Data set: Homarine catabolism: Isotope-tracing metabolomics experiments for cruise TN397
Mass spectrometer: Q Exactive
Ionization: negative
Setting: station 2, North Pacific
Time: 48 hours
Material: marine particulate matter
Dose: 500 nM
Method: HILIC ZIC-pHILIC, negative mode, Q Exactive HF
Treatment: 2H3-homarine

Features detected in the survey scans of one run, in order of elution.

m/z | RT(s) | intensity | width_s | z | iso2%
279.9200 | 471 | 8.8e4 | 11 | - | -
91.0389 | 472 | 8.5e4 | 21 | - | -
78.9310 | 472 | 7.7e4 | 8 | - | -
129.0548 | 472 | 5.8e4 | 14 | - | -
80.8772 | 473 | 2.3e5 | 12 | - | -
78.8807 | 473 | 2.0e5 | 10 | - | -
80.9535 | 473 | 1.8e5 | 9 | - | -
277.9221 | 473 | 1.3e5 | 13 | - | -
211.9124 | 473 | 6.6e4 | 4 | - | -
78.9542 | 474 | 1.7e5 | 9 | - | -
80.9023 | 474 | 9.0e4 | 21 | - | -
249.1781 | 474 | 5.0e4 | 7 | - | -
195.9975 | 475 | 2.2e5 | 14 | - | -
114.9352 | 475 | 7.3e4 | 16 | - | -
197.9954 | 476 | 2.0e5 | 16 | - | -
88.0393 | 476 | 1.0e5 | 14 | - | -
230.9697 | 476 | 7.4e4 | 14 | - | -
72.0079 | 476 | 7.2e4 | 11 | - | -
180.0758 | 476 | 6.0e4 | 10 | - | -
141.9218 | 477 | 5.9e4 | 6 | - | -
61.0175 | 478 | 5.9e5 | 19 | - | -
100.9845 | 478 | 1.2e5 | 36 | - | -
305.6794 | 478 | 9.0e4 | 22 | - | -
61.0271 | 479 | 9.0e4 | 11 | - | -
119.0604 | 479 | 6.7e4 | 26 | - | -
138.0299 | 479 | 6.3e4 | 13 | - | -
117.0910 | 481 | 7.1e4 | 50 | - | -
284.2676 | 481 | 6.9e4 | 9 | - | -
182.0929 | 481 | 5.4e4 | 11 | - | -
102.0549 | 482 | 3.8e5 | 24 | - | -
61.0269 | 482 | 9.5e4 | 11 | - | -
471.9442 | 482 | 6.7e4 | 5 | - | -
137.0459 | 482 | 5.9e4 | 8 | - | -
145.0511 | 483 | 5.8e5 | 9 | - | -
133.0510 | 483 | 4.7e5 | 8 | - | -
131.0354 | 483 | 4.3e5 | 5 | - | -
148.0508 | 483 | 3.9e5 | 9 | - | -
134.0350 | 483 | 3.7e5 | 9 | - | -
122.0349 | 483 | 3.5e5 | 9 | - | -
171.0669 | 483 | 3.3e5 | 5 | - | -
157.0511 | 483 | 2.9e5 | 5 | - | -
130.0400 | 483 | 2.9e5 | 29 | - | -
90.0086 | 483 | 2.7e5 | 8 | - | -
135.0667 | 483 | 2.0e5 | 8 | - | -
108.0556 | 483 | 1.8e5 | 12 | - | -
177.0776 | 483 | 1.5e5 | 17 | - | -
173.0825 | 483 | 1.5e5 | 10 | - | -
172.0622 | 483 | 1.3e5 | 12 | - | -
133.0398 | 483 | 1.1e5 | 15 | - | -
149.0460 | 483 | 1.1e5 | 11 | - | -
113.0345 | 483 | 9.5e4 | 19 | - | -
119.0241 | 483 | 9.4e4 | 8 | - | -
198.0780 | 483 | 9.1e4 | 16 | - | -
158.0716 | 483 | 8.7e4 | 6 | - | -
161.0826 | 483 | 7.9e4 | 7 | - | -
190.0729 | 483 | 7.0e4 | 19 | - | -
165.0775 | 483 | 5.4e4 | 6 | - | -
76.0028 | 483 | 8.3e4 | 13 | - | -
91.0389 | 483 | 7.6e4 | 33 | - | -
267.0738 | 484 | 6.0e5 | 26 | 1 | -
66.0085 | 484 | 3.4e5 | 16 | - | -
123.0553 | 484 | 3.3e5 | 22 | - | -
118.0400 | 484 | 3.2e5 | 9 | - | -
76.9869 | 484 | 2.7e5 | 8 | - | -
95.0240 | 484 | 2.5e5 | 14 | - | -
111.0553 | 484 | 2.5e5 | 32 | - | -
69.0082 | 484 | 1.4e5 | 25 | - | -
162.0666 | 484 | 1.3e5 | 20 | - | -
269.0864 | 484 | 8.7e4 | 24 | - | -
104.0243 | 484 | 8.0e4 | 9 | - | -
187.0618 | 484 | 6.8e4 | 15 | - | -
162.0771 | 484 | 6.4e4 | 20 | - | -
163.0618 | 485 | 2.9e5 | 9 | - | -
159.0668 | 485 | 2.2e5 | 9 | - | -
108.0192 | 485 | 1.9e5 | 11 | - | -
134.0714 | 485 | 1.3e5 | 10 | - | -
189.0775 | 485 | 1.1e5 | 13 | - | -
173.0925 | 485 | 1.0e5 | 10 | - | -
84.0192 | 485 | 9.9e4 | 9 | - | -
173.0462 | 485 | 9.1e4 | 6 | - | -
133.0591 | 485 | 6.9e4 | 11 | - | -
259.1303 | 485 | 6.9e4 | 14 | - | -
202.0731 | 485 | 6.8e4 | 6 | - | -
160.0508 | 485 | 6.6e4 | 6 | - | -
78.9657 | 485 | 6.5e4 | 49 | - | -
105.0182 | 486 | 8.9e4 | 15 | - | -
154.0865 | 486 | 6.0e4 | 15 | - | -
230.9695 | 486 | 5.8e4 | 8 | - | -
120.0193 | 487 | 7.3e4 | 5 | - | -
94.0400 | 487 | 7.0e4 | 7 | - | -
94.9127 | 487 | 6.1e4 | 11 | - | -
61.0167 | 488 | 6.0e5 | 14 | - | -
61.0048 | 488 | 8.0e4 | 12 | - | -
266.0896 | 489 | 3.8e5 | 16 | 1 | -
90.9702 | 489 | 7.4e4 | 37 | - | -
232.9500 | 490 | 7.4e4 | 28 | - | -
214.0802 | 491 | 1.1e5 | 14 | - | -
230.9519 | 491 | 9.1e4 | 14 | - | -
96.9763 | 492 | 4.7e5 | 59 | - | -
252.8842 | 492 | 3.7e5 | 21 | - | -
